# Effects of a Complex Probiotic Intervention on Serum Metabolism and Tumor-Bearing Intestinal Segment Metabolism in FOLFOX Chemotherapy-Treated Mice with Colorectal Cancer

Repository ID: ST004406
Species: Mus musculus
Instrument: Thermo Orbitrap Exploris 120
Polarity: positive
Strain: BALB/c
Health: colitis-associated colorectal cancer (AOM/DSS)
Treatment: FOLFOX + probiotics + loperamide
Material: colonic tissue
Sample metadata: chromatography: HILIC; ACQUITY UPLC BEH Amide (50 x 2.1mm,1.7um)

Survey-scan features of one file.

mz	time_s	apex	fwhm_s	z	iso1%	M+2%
564.908	200	4.0e5	7	-	-	-
639.916	200	3.8e5	3	-	-	-
648.891	200	3.7e5	3	-	-	-
242.961	200	3.7e5	5	-	-	-
763.916	200	3.6e5	5	-	-	-
553.954	200	3.5e5	3	-	-	-
380.027	200	3.4e5	3	-	-	-
393.034	200	2.8e5	3	-	-	-
785.899	200	2.4e5	4	-	-	-
274.936	200	2.2e5	4	-	-	-
730.893	200	2.1e5	5	-	-	-
272.956	200	2.1e5	3	-	-	-
390.936	200	2.0e5	3	-	-	-
87.080	200	1.8e5	4	-	-	-
212.936	200	1.6e5	3	-	-	-
210.956	200	2.8e6	5	-	-	-
569.248	200	2.7e6	3	-	-	-
515.007	200	2.6e6	3	-	-	-
480.927	200	2.3e6	4	-	-	-
538.968	200	2.1e6	3	1	13	-
404.001	200	2.0e6	3	-	-	-
414.955	200	1.8e6	4	-	-	-
446.011	200	1.8e6	3	-	-	-
422.049	200	1.8e6	3	-	-	-
155.056	200	1.6e6	3	-	-	-
438.916	200	1.5e6	7	-	-	-
743.870	200	1.5e6	2	-	-	-
496.958	200	1.4e6	3	-	-	-
449.969	200	1.3e6	3	-	-	-
158.030	200	1.3e6	3	-	-	-
435.056	200	1.2e6	3	-	-	-
369.084	200	1.1e6	3	-	-	-
562.930	200	1.1e6	3	-	-	-
469.972	200	1.1e6	3	-	-	-
620.971	200	1.0e6	3	-	-	-
493.933	200	9.5e5	3	-	-	-
427.962	200	9.3e5	3	-	-	-
511.970	200	9.1e5	3	-	-	-
551.975	200	8.6e5	3	-	-	-
365.987	200	8.5e5	4	-	-	-
471.951	200	8.1e5	3	-	-	-
540.948	200	8.0e5	3	-	-	-
520.919	200	8.0e5	5	-	-	-
458.945	200	7.8e5	3	-	-	-
528.014	200	7.2e5	3	-	-	-
177.037	200	6.9e5	3	-	-	-
597.010	200	6.8e5	3	-	-	-
542.927	200	6.2e5	3	-	-	-
518.966	200	6.1e5	3	-	-	-
533.951	200	5.7e5	5	-	-	-
531.972	200	5.7e5	5	-	-	-
516.987	200	5.6e5	3	-	-	-
447.990	200	5.6e5	3	-	-	-
460.924	200	5.5e5	7	-	-	-
644.932	200	5.4e5	3	-	-	-
198.022	200	5.4e5	3	-	-	-
578.961	200	5.2e5	3	-	-	-
509.964	200	5.2e5	3	-	-	-
192.014	200	5.2e5	3	-	-	-
390.994	200	5.1e5	3	-	-	-
679.934	200	4.9e5	4	-	-	-
294.938	200	4.9e5	5	-	-	-
622.950	200	4.8e5	3	-	-	-
701.916	200	4.7e5	4	-	-	-
270.978	200	4.6e5	5	-	-	-
308.933	200	4.6e5	4	-	-	-
732.876	200	4.6e5	3	-	-	-
482.906	200	4.5e5	7	-	-	-
555.933	200	4.4e5	3	-	-	-
472.997	200	4.4e5	3	-	-	-
575.936	200	4.3e5	3	-	-	-
617.933	200	4.0e5	5	-	-	-
624.930	200	4.0e5	3	-	-	-
646.911	200	4.0e5	3	-	-	-
520.944	200	3.9e5	5	-	-	-
626.909	200	3.9e5	7	-	-	-
593.972	200	3.6e5	3	-	-	-
366.974	200	3.6e5	3	-	-	-
427.987	200	3.4e5	3	-	-	-
344.984	200	3.2e5	10	-	-	-
378.921	200	3.1e5	4	-	-	-
137.045	200	3.1e5	4	-	-	-
615.954	200	2.7e5	3	-	-	-
723.897	200	2.7e5	3	-	-	-
135.003	200	2.6e5	3	-	-	-
668.895	200	2.5e5	3	-	-	-
661.896	200	2.4e5	3	-	-	-
602.922	200	2.2e5	3	-	-	-
699.936	200	2.2e5	3	-	-	-
706.932	200	2.1e5	3	-	-	-
728.914	200	1.9e5	3	-	-	-
710.892	200	1.8e5	3	-	-	-
721.922	200	1.7e5	3	-	-	-
164.029	201	2.2e6	3	-	-	-
376.942	201	9.6e5	5	-	-	-
595.952	201	7.0e5	4	-	-	-
246.032	201	6.8e5	3	-	-	-
275.160	201	6.3e5	3	-	-	-
573.971	201	4.5e5	4	-	-	-
269.993	201	4.1e5	7	-	-	-
869.880	201	2.4e5	4	-	-	-
847.896	201	2.4e5	5	-	-	-
106.971	201	1.9e5	3	-	-	-
318.900	202	1.9e6	9	-	-	-
116.082	202	1.3e6	3	-	-	-
296.918	202	6.6e5	9	-	-	-
309.986	202	4.4e5	8	-	-	-
400.903	202	1.4e6	9	-	-	-
546.886	202	8.2e5	8	-	-	-
484.885	202	6.8e5	9	-	-	-
528.849	202	5.8e5	9	-	-	-
652.849	202	5.8e5	9	-	-	-
380.899	202	5.1e5	8	-	-	-
329.007	202	5.0e5	11	-	-	-
506.867	202	4.9e5	9	-	-	-
590.849	202	4.7e5	7	-	-	-
628.889	202	4.3e5	7	-	-	-
544.880	202	3.6e5	8	-	-	-
481.926	202	2.7e5	4	-	-	-
566.888	202	2.7e5	8	-	-	-
380.874	203	2.6e6	9	-	-	-
424.864	203	2.3e6	6	-	-	-
402.882	203	2.1e6	6	-	-	-
446.846	203	1.7e6	7	-	-	-
570.847	203	1.7e6	5	-	-	-
118.061	203	1.4e6	9	-	-	-
464.882	203	1.3e6	5	-	-	-
592.829	203	1.2e6	5	-	-	-
548.864	203	1.1e6	6	1	28	-
676.811	203	1.1e6	5	-	-	-
716.830	203	8.8e5	5	-	-	-
462.878	203	8.6e5	8	-	-	-
462.902	203	7.3e5	8	-	-	-
884.793	203	7.2e5	4	1	37	-
800.810	203	7.2e5	4	1	35	-
630.868	203	7.1e5	7	-	-	-
524.903	203	6.2e5	8	-	-	-
208.938	203	6.1e5	8	-	-	-
486.840	203	5.8e5	6	-	-	-
694.846	203	5.7e5	5	-	-	-
568.867	203	5.1e5	9	-	-	-
552.810	203	4.9e5	7	-	-	-
614.811	203	4.6e5	5	-	-	-
906.776	203	4.4e5	5	-	-	-
736.832	203	4.2e5	5	-	-	-
650.870	203	3.2e5	8	-	-	-
1136.740	203	3.0e5	4	-	-	-
966.794	203	2.4e5	4	-	-	-
758.813	203	2.4e5	7	-	-	-
391.989	203	2.2e5	7	-	-	-
396.849	203	2.2e5	7	-	-	-
266.098	204	1.2e6	3	-	-	-
654.829	204	1.0e6	6	-	-	-
968.775	204	6.8e5	4	-	-	-
125.021	204	6.5e5	2	-	-	-
822.792	204	6.4e5	5	-	-	-
530.828	204	5.4e5	5	-	-	-
358.892	204	4.2e5	4	-	-	-
375.957	204	4.1e5	7	-	-	-
882.814	204	3.9e5	5	-	-	-
904.794	204	3.8e5	5	-	-	-
568.842	204	3.3e5	5	-	-	-
712.869	204	3.1e5	5	-	-	-
636.792	204	2.8e5	5	-	-	-
796.851	204	2.4e5	7	-	-	-
486.864	204	1.6e6	7	-	-	-
632.847	204	1.5e6	5	-	-	-
526.883	204	1.4e6	6	-	-	-
508.846	204	9.4e5	7	-	-	-
738.811	204	6.9e5	4	-	-	-
252.928	204	5.4e5	9	-	-	-
760.793	204	4.7e5	3	-	-	-
262.981	204	4.3e5	14	-	-	-
782.775	204	4.2e5	7	-	-	-
425.859	204	3.8e5	7	-	-	-
335.926	204	3.3e5	10	-	-	-
610.864	204	3.2e5	8	-	-	-
928.755	204	3.1e5	3	-	-	-
798.831	204	3.0e5	5	-	-	-
692.867	204	2.8e5	7	-	-	-
608.886	204	2.7e5	7	-	-	-
714.849	204	2.6e5	5	-	-	-
426.987	204	2.5e5	9	-	-	-
734.851	204	2.5e5	7	-	-	-
356.856	205	5.6e5	8	-	-	-
698.793	205	4.4e5	7	-	-	-
295.934	205	3.6e5	11	-	-	-
1052.757	205	3.5e5	5	-	-	-
411.010	205	3.1e5	11	-	-	-
372.887	205	2.2e5	7	-	-	-
319.895	206	9.1e5	10	-	-	-
359.888	206	4.5e5	9	-	-	-
401.898	206	2.7e5	7	-	-	-
290.884	206	8.5e5	10	-	-	-
275.914	206	2.0e5	3	-	-	-
144.102	207	2.1e6	4	1	8	-
204.123	207	9.5e5	12	1	9	-
187.108	207	7.3e5	3	-	-	-
160.133	207	5.8e5	7	-	-	-
477.889	207	3.7e5	3	-	-	-
415.914	207	2.7e5	3	-	-	-
539.914	207	2.7e5	3	-	-	-
645.878	207	2.3e5	3	-	-	-
499.896	207	2.3e5	3	-	-	-
477.914	207	2.2e5	3	-	-	-
198.070	207	1.7e5	3	-	-	-
129.066	208	1.6e6	7	-	-	-
331.932	208	1.6e6	3	-	-	-
132.071	208	8.6e5	4	-	-	-
265.960	208	8.1e5	4	-	-	-
307.970	208	7.9e5	3	-	-	-
371.924	208	7.9e5	3	-	-	-
132.083	208	7.9e5	7	-	-	-
132.070	208	7.4e5	5	-	-	-
347.963	208	7.3e5	3	-	-	-
437.896	208	6.8e5	3	-	-	-
120.003	208	5.6e5	3	-	-	-
413.935	208	5.5e5	3	-	-	-
230.124	208	4.8e5	12	-	-	-
182.092	208	3.9e5	6	-	-	-
246.156	208	3.8e5	9	-	-	-
453.927	208	3.5e5	3	-	-	-
186.149	208	2.9e5	3	-	-	-
202.006	208	2.8e5	4	-	-	-
389.974	208	2.8e5	3	-	-	-
288.203	208	2.5e5	4	-	-	-
174.148	208	2.3e5	3	-	-	-
519.899	208	2.2e5	3	-	-	-
261.144	208	2.2e5	3	-	-	-
350.937	208	2.2e5	5	-	-	-
351.997	208	2.1e5	7	-	-	-
241.999	208	2.0e5	3	-	-	-
248.149	208	2.0e5	13	-	-	-
667.861	208	1.9e5	3	-	-	-
561.896	208	1.9e5	3	-	-	-
170.032	208	1.7e5	3	-	-	-
495.937	208	1.6e5	3	-	-	-
116.082	208	1.4e6	7	-	-	-
160.097	208	6.7e5	11	-	-	-
76.039	208	4.1e5	7	-	-	-
132.087	208	2.2e5	4	-	-	-
157.097	208	2.1e5	3	-	-	-
274.140	208	1.6e5	5	-	-	-
99.055	209	2.2e6	3	-	-	-
126.102	209	1.2e6	11	-	-	-
190.144	209	9.7e5	4	-	-	-
131.081	209	6.0e5	5	-	-	-
332.193	209	4.6e5	3	-	-	-
281.149	209	3.7e5	3	-	-	-
104.066	209	3.6e5	3	-	-	-
246.119	209	2.9e5	3	-	-	-
229.962	209	2.2e5	7	-	-	-
189.179	209	1.8e5	14	-	-	-
103.069	209	1.6e5	3	-	-	-
166.053	210	1.5e6	5	-	-	-
142.134	210	8.4e5	8	-	-	-
190.992	210	5.4e5	3	-	-	-
212.974	210	5.0e5	3	1	26	-
102.066	210	4.5e5	8	-	-	-
230.084	210	3.9e5	3	-	-	-
119.118	210	3.9e5	13	-	-	-
125.082	210	3.1e5	8	-	-	-
132.066	210	2.7e5	10	-	-	-
252.967	210	2.6e5	3	-	-	-
318.938	210	2.5e5	3	-	-	-
210.017	210	2.5e5	4	-	-	-
156.102	210	2.2e5	4	-	-	-
189.970	210	2.0e5	7	-	-	-
358.931	210	1.9e5	3	-	-	-
74.071	210	1.7e5	11	-	-	-
246.108	210	6.4e5	5	-	-	-
156.149	210	6.1e5	34	-	-	-
206.048	210	4.4e5	3	-	-	-
84.081	210	4.2e5	11	-	-	-
231.145	210	2.9e5	3	-	-	-
184.920	210	2.9e5	7	-	-	-
253.923	210	2.9e5	7	-	-	-
70.065	210	2.8e5	12	-	-	-
194.117	210	2.7e5	4	-	-	-
384.150	210	2.7e5	9	-	-	-
145.133	210	2.0e5	13	-	-	-
168.065	210	1.8e5	3	-	-	-
196.009	210	1.8e5	3	-	-	-
89.107	211	1.4e6	15	-	-	-
72.081	211	1.2e6	10	-	-	-
270.156	211	2.6e5	5	-	-	-
75.055	211	2.2e5	11	-	-	-
124.087	211	1.9e5	6	-	-	-
76.076	211	1.8e5	13	-	-	-
130.159	211	1.8e5	11	-	-	-
129.139	211	1.6e5	11	-	-	-
230.113	212	2.2e6	3	1	9	-
332.095	212	8.2e5	3	-	-	-
354.077	212	6.4e5	3	-	-	-
288.166	212	5.8e5	3	-	-	-
310.113	212	4.9e5	3	-	-	-
274.092	212	4.5e5	3	-	-	-
227.114	212	3.9e5	15	-	-	-
275.135	212	3.8e5	5	-	-	-
199.119	212	3.3e5	5	-	-	-
127.123	212	2.9e5	11	-	-	-
292.102	212	2.6e5	3	-	-	-
257.124	212	2.3e5	8	-	-	-
157.061	212	1.7e5	6	-	-	-
253.014	212	1.9e6	4	-	-	-
255.145	212	1.4e6	3	-	-	-
178.107	212	1.4e6	11	-	-	-
174.087	212	1.3e6	9	-	-	-
273.043	212	1.2e6	4	-	-	-
215.139	212	1.0e6	5	1	10	-
279.050	212	8.9e5	3	-	-	-
295.025	212	8.7e5	4	-	-	-
318.986	212	8.1e5	3	-	-	-
379.007	212	7.6e5	3	-	-	-
256.094	212	5.4e5	5	-	-	-
120.011	212	4.5e5	3	-	-	-
231.108	212	4.5e5	4	-	-	-
297.999	212	3.8e5	6	-	-	-
385.255	212	3.4e5	4	-	-	-
289.186	212	3.0e5	4	-	-	-
278.076	212	3.0e5	3	-	-	-
400.989	212	2.8e5	2	-	-	-
243.109	212	2.8e5	13	-	-	-
175.108	212	2.7e5	7	-	-	-
375.235	212	2.7e5	4	-	-	-
198.112	212	2.5e5	3	-	-	-
149.042	212	2.4e5	3	-	-	-
234.133	212	2.2e5	3	-	-	-
275.171	212	2.2e5	3	-	-	-
88.021	212	2.2e5	4	-	-	-
306.159	212	2.0e5	3	-	-	-
204.098	212	1.8e5	3	-	-	-
334.960	212	1.7e5	7	-	-	-
231.032	212	1.7e5	5	-	-	-
358.021	212	1.7e5	3	-	-	-
359.091	213	2.7e6	3	1	12	-
406.132	213	1.7e6	8	1	17	-
213.022	213	1.6e6	5	-	-	-
101.071	213	1.2e6	4	-	-	-
527.142	213	8.3e5	3	-	-	-
207.014	213	7.9e5	7	-	-	-
381.073	213	7.4e5	3	-	-	-
185.032	213	7.2e5	3	-	-	-
276.018	213	4.9e5	7	-	-	-
444.069	213	3.9e5	3	-	-	-
521.282	213	3.8e5	3	-	-	-
102.055	213	3.5e5	10	-	-	-
709.345	213	3.4e5	3	-	-	-
284.135	213	3.0e5	9	-	-	-
465.055	213	3.0e5	3	-	-	-
375.065	213	2.7e5	2	-	-	-
85.048	213	2.6e5	3	-	-	-
268.988	213	2.6e5	7	-	-	-
441.094	213	2.6e5	3	-	-	-
381.982	213	2.3e5	6	-	-	-
151.048	213	2.2e5	3	-	-	-
244.100	213	2.0e5	3	-	-	-
210.112	213	2.0e5	9	-	-	-
145.108	213	1.8e5	11	-	-	-
310.999	213	1.7e5	7	-	-	-
159.113	213	1.6e5	14	-	-	-
359.203	214	9.3e5	3	-	-	-
318.065	214	8.3e5	6	-	-	-
80.049	214	3.2e5	3	-	-	-
105.068	214	2.3e5	3	-	-	-
486.115	214	2.3e5	3	-	-	-
125.107	214	1.9e5	13	-	-	-
71.060	214	1.9e5	7	-	-	-
106.050	214	1.6e6	8	-	-	-
150.014	214	8.1e5	7	-	-	-
345.076	214	5.2e5	6	-	-	-
218.150	214	4.0e5	9	-	-	-
203.114	214	3.8e5	6	-	-	-
340.046	214	3.5e5	5	-	-	-
109.102	214	3.4e5	3	-	-	-
202.143	214	3.4e5	3	-	-	-
232.017	214	2.5e5	5	-	-	-
277.038	214	2.3e5	5	-	-	-
171.995	214	1.9e5	5	-	-	-
253.999	214	1.7e5	5	-	-	-
277.960	214	1.7e5	4	-	-	-
133.061	215	2.4e6	8	-	-	-
283.083	215	2.1e6	3	1	10	-
177.024	215	1.9e6	7	1	4	-
261.101	215	1.7e6	3	1	11	-
276.155	215	1.0e6	3	-	-	-
299.057	215	8.4e5	3	-	-	-
220.105	215	5.7e5	3	-	-	-
145.097	215	4.9e5	3	-	-	-
247.129	215	4.8e5	3	-	-	-
261.119	215	3.1e5	3	-	-	-
216.134	215	3.0e5	5	-	-	-
209.128	215	2.8e5	4	-	-	-
140.118	215	2.5e5	10	-	-	-
179.117	215	2.4e5	13	-	-	-
304.049	215	2.1e5	5	-	-	-
255.978	215	1.7e5	6	-	-	-
88.076	215	1.6e5	9	-	-	-
244.075	216	2.3e6	3	-	-	-
95.060	216	1.7e6	7	-	-	-
